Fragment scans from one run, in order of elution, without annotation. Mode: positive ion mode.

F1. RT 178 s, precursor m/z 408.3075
strong (>30%): 149.020 221.174 250.178 266.165 362.305
medium (5-30%): 81.016 251.050 279.159 325.192 391.275 391.340 406.273
weak (<5%): 150.087

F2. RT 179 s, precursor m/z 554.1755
strong (>30%): 267.001 355.070 371.100
medium (5-30%): 73.049 207.027 209.005 223.063 281.049 341.023 519.128 554.171
weak (<5%): 415.041 431.912

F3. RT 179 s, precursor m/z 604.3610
strong (>30%): 531.289 604.365
medium (5-30%): 74.095 587.322
weak (<5%): 195.128

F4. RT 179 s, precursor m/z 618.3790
strong (>30%): 88.113
medium (5-30%): 161.133 531.280

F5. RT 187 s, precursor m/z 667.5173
strong (>30%): 667.518
medium (5-30%): 309.211 323.227 607.497
weak (<5%): 327.219 341.230 383.245 415.268 625.533 649.440 649.507 665.395

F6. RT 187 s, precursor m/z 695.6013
strong (>30%): 351.307
medium (5-30%): 580.542 695.600
weak (<5%): 350.304 678.496

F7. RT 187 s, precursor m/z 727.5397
strong (>30%): 667.520
medium (5-30%): 309.210 323.224 443.270 607.500 727.547
weak (<5%): 327.216 383.238 383.256 607.467

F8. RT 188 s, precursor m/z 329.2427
strong (>30%): 329.244
medium (5-30%): 98.985 174.993 252.995
weak (<5%): 59.065 84.080 176.982 176.991 244.144 250.992 250.999 287.238 312.190

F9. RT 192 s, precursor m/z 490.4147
strong (>30%): 414.350 432.359 490.409
medium (5-30%): 100.114 313.276
weak (<5%): 59.063 83.087 151.074 191.107 430.200 455.341 455.364

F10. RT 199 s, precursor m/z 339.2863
strong (>30%): 339.285
medium (5-30%): 98.977 143.148 158.997 219.016 256.970 279.090 322.286
weak (<5%): 59.066 114.955 154.051 181.045 181.078 196.113 219.087 227.091 279.042 279.055 279.168 294.993 295.185 321.224

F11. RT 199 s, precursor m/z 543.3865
strong (>30%): 309.281 543.390
weak (<5%): 111.046 153.060 483.192

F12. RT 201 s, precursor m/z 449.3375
strong (>30%): 59.063 449.333
weak (<5%): 194.965 197.014 238.958 283.913 326.921 337.014 342.999 386.983 405.045

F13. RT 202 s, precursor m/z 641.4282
strong (>30%): 219.174 641.428
medium (5-30%): 203.142 220.173 581.105 624.396
weak (<5%): 111.095 553.260 583.419

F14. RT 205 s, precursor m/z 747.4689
strong (>30%): 562.267 618.301 730.446 747.466
medium (5-30%): 276.087 294.098 382.147 506.173 506.215 618.331 618.986 667.267 674.361

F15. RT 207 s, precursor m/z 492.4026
strong (>30%): 102.129 307.110 363.174 419.233 475.297
medium (5-30%): 100.114 101.077 149.023 251.049 399.050 411.085 411.098 430.063 475.186
weak (<5%): 57.077 101.107 325.979 328.004 368.996 369.042 383.033 397.072

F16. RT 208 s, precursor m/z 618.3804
strong (>30%): 618.379
medium (5-30%): 88.114
weak (<5%): 441.325

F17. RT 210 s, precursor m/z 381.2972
strong (>30%): 381.296
medium (5-30%): 172.946 260.960
weak (<5%): 102.133 166.068 260.916 321.066

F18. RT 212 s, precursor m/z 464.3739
strong (>30%): 165.091 429.372
medium (5-30%): 447.380 464.375
weak (<5%): 74.098 111.115 119.088 125.129 137.095 179.106 205.124 223.060 251.276 429.116 447.097

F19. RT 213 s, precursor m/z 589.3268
strong (>30%): 589.329
medium (5-30%): 59.062
weak (<5%): 59.071 469.353

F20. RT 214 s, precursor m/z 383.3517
strong (>30%): 109.101 127.116
medium (5-30%): 67.057 67.066 88.108 88.119 172.977 174.923
weak (<5%): 71.085 215.179

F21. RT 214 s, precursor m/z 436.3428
strong (>30%): 149.022 391.287 436.340
medium (5-30%): 167.031 279.167 419.382
weak (<5%): 57.074 113.125 121.026 279.154 419.346

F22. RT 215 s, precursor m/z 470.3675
strong (>30%): 470.364
medium (5-30%): 453.341
weak (<5%): 88.109 140.966

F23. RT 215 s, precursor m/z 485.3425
strong (>30%): 332.196 423.095 425.338
medium (5-30%): 423.001

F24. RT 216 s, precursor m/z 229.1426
strong (>30%): 127.957 168.977
medium (5-30%): 142.083 153.102 168.990 169.058 187.095 211.057 211.070 211.129 212.099
weak (<5%): 54.940 59.063

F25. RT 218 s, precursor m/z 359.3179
strong (>30%): 342.099
medium (5-30%): 229.090 341.095 342.200
weak (<5%): 59.065 88.115 138.057 149.023 152.061 166.070 203.072 206.099 210.946 216.017 256.969 257.959 265.242 267.269 299.015 299.065 314.139 359.318

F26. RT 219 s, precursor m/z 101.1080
strong (>30%): 59.064 101.109
medium (5-30%): 56.064 60.047 84.090
weak (<5%): 53.050 55.056

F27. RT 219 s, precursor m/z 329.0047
strong (>30%): 98.984 174.994 250.990 253.000 329.005
medium (5-30%): 176.984 176.996
weak (<5%): 215.020

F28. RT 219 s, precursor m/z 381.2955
strong (>30%): 154.937 172.950 203.064 215.026 216.930 245.102 261.037
medium (5-30%): 85.043 200.979

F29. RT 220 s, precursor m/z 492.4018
strong (>30%): 102.128 307.111 363.173 419.236 475.295 492.401
medium (5-30%): 101.114 251.044 354.989 368.999 377.098 391.287 411.094 419.207 475.182 475.320
weak (<5%): 84.086 149.021 369.027 429.094

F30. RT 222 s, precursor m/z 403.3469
strong (>30%): 403.348
medium (5-30%): 342.979 367.333 385.344
weak (<5%): 59.063 185.086 195.045 209.089 281.001 298.958 298.988 343.181

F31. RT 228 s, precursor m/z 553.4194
strong (>30%): 59.065 163.125 356.062 381.310 433.114 493.087

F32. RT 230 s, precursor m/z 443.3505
strong (>30%): 339.009 443.348
medium (5-30%): 88.111 128.954 130.933 172.982 198.954 203.067 218.910 234.980 260.956 293.050 323.226 337.021 338.962 339.069 354.943 383.018 425.221 428.122
weak (<5%): 147.113 236.949

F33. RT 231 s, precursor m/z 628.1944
strong (>30%): 355.070 371.101 628.196
medium (5-30%): 207.031 223.064 266.998 281.053 297.080 341.018 429.089 445.119 593.155 611.168
weak (<5%): 73.048 147.069 149.044 241.074 250.968 265.019 324.991 339.034

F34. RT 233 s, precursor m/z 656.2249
strong (>30%): 656.229
medium (5-30%): 638.308 639.307
weak (<5%): 583.248

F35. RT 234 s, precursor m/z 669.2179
strong (>30%): 669.218
medium (5-30%): 59.064 219.176 625.052

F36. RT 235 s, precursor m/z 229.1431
strong (>30%): 95.965 127.956 168.982 187.138 211.137
medium (5-30%): 55.024 55.063 60.047 86.029 119.081 141.101 159.121 187.117 187.156 188.005 211.995
weak (<5%): 54.940 59.069 110.024 150.059

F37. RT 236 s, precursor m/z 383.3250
strong (>30%): 383.327
medium (5-30%): 59.063 279.087 322.988 323.226
weak (<5%): 88.111 112.923 128.953 130.932 172.984 214.116 234.970 282.156 282.220 322.977 323.040 323.121 324.329 339.004 365.268 365.304 365.325

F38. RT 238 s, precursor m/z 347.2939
strong (>30%): 330.014 347.297
medium (5-30%): 139.004 199.060 226.968 279.094
weak (<5%): 98.987

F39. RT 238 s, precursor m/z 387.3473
strong (>30%): 327.082
medium (5-30%): 105.073 267.152 326.993 327.035 342.077
weak (<5%): 59.068

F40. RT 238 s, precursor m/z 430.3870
strong (>30%): 430.387
medium (5-30%): 98.099 174.153 297.274
weak (<5%): 88.114 156.138 297.292

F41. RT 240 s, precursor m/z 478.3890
strong (>30%): 88.114 478.387
medium (5-30%): 443.333 443.366 461.365
weak (<5%): 88.077 223.061

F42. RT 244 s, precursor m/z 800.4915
strong (>30%): 800.493
medium (5-30%): 636.173
weak (<5%): 59.065 104.106 149.020 184.069 261.145 309.279 391.296 393.293 615.517 739.440 782.576

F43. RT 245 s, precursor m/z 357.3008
strong (>30%): 296.986
medium (5-30%): 59.069 84.084 88.115 214.949 276.126 297.108

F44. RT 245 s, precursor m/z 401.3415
strong (>30%): 401.339
medium (5-30%): 59.062 88.114 89.118 193.043 296.951 339.040 341.091 341.104 355.331 365.318 383.340
weak (<5%): 88.107 245.224

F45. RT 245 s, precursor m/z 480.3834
strong (>30%): 88.118 223.063 420.344 463.384
medium (5-30%): 89.115 153.053

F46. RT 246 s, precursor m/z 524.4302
strong (>30%): 153.053 419.350 461.363 479.379 483.356
medium (5-30%): 59.062 154.119 237.145 307.225 342.017 464.324 483.323

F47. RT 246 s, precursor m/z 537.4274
strong (>30%): 433.265
medium (5-30%): 59.061 477.220 477.273

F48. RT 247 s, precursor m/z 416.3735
strong (>30%): 399.328 416.379
medium (5-30%): 88.112 255.185 337.306 349.312 399.256
weak (<5%): 103.085 159.079 173.090 296.199 333.228 371.315 398.048

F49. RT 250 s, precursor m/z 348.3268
strong (>30%): 331.008 348.328
medium (5-30%): 98.983 113.060 176.988 177.002 252.996 254.999 313.280 331.176
weak (<5%): 55.061 88.110 95.086 174.993 199.026 203.061 252.983 263.091 265.141 288.115

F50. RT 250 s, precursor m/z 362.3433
strong (>30%): 279.163 306.187 346.215
medium (5-30%): 84.076 163.069 169.101 240.177 248.107 249.151 278.154 279.121 279.182 279.231 290.154 291.169 304.164 307.193 319.192 320.205 327.196 332.201 346.228

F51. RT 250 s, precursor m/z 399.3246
strong (>30%): 199.073 299.158 338.969 399.325
medium (5-30%): 57.089 69.074 88.114 149.137 175.016 256.968 279.051 279.099 281.934 381.289 381.322 382.369
weak (<5%): 57.070 59.063 121.099 180.979 339.327

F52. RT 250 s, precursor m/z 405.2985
strong (>30%): 149.022 261.149
medium (5-30%): 57.073 71.090 85.097 85.107 127.159 203.069 222.885 275.171 322.221 342.969 343.001 343.120
weak (<5%): 105.064

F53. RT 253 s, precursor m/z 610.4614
strong (>30%): 565.404 610.456
medium (5-30%): 283.203 295.205 355.059 355.072 361.251 419.291 427.309 485.336 537.222 593.276
weak (<5%): 191.149 203.135 269.190 281.055 281.184 349.247 375.268 400.985 537.198 550.268

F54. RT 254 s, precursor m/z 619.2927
strong (>30%): 589.282 619.295
medium (5-30%): 575.005
weak (<5%): 117.006 559.192

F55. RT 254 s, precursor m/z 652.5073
strong (>30%): 88.113 652.507
medium (5-30%): 261.110 262.108
weak (<5%): 177.111 184.072 221.136 261.134 413.234 567.568 590.254 592.349 608.240 635.397

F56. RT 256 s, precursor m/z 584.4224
strong (>30%): 584.429
medium (5-30%): 223.143 286.191 299.203 504.358 549.426 567.396 567.413 582.543
weak (<5%): 125.098 129.075 133.100 157.101 160.084 160.096 183.115 197.131 209.124 259.176 297.227 376.265

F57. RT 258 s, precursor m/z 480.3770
strong (>30%): 223.060 281.049 282.059 283.043 355.068 357.069 371.115 372.969 373.100 445.370 463.373
medium (5-30%): 88.113 209.029 221.082 268.001 297.080 299.076 371.101 372.104 417.378 439.280 445.119

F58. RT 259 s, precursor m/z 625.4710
strong (>30%): 608.298 625.476
medium (5-30%): 59.066 223.051 496.185 521.170
weak (<5%): 59.059 221.076 224.047 266.107 335.174 413.254 419.305 438.861 496.163 510.180 510.202 543.197 551.236 565.151

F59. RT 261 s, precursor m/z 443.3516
strong (>30%): 443.349
medium (5-30%): 177.090 191.108 279.111 338.971 339.007 381.069 382.986 408.252 425.325 425.347 426.312 426.366
weak (<5%): 83.087 151.073 172.984 193.080 203.106 322.962 322.985 361.219 425.392

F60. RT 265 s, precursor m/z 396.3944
strong (>30%): 59.063 396.399
medium (5-30%): 364.330
weak (<5%): 59.084

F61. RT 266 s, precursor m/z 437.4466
strong (>30%): 149.023 365.238 381.261 392.287 437.453
medium (5-30%): 88.124 100.111 150.025 167.032 168.037 188.104 197.125 280.163 337.204 364.225 377.120 377.301 380.263 391.286 392.204 419.349 420.324

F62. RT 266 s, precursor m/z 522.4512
strong (>30%): 88.112 132.137 445.365 462.100 522.446
medium (5-30%): 165.089 427.355 487.371 504.466

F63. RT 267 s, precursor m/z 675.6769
strong (>30%): 184.073 185.076 338.336
medium (5-30%): 185.088 186.080 338.282 468.348 613.373

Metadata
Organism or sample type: Homo sapiens
Time: 7 days
Method: positive ion mode
Material: white adipose tissue
Dose: 1 uM
Title: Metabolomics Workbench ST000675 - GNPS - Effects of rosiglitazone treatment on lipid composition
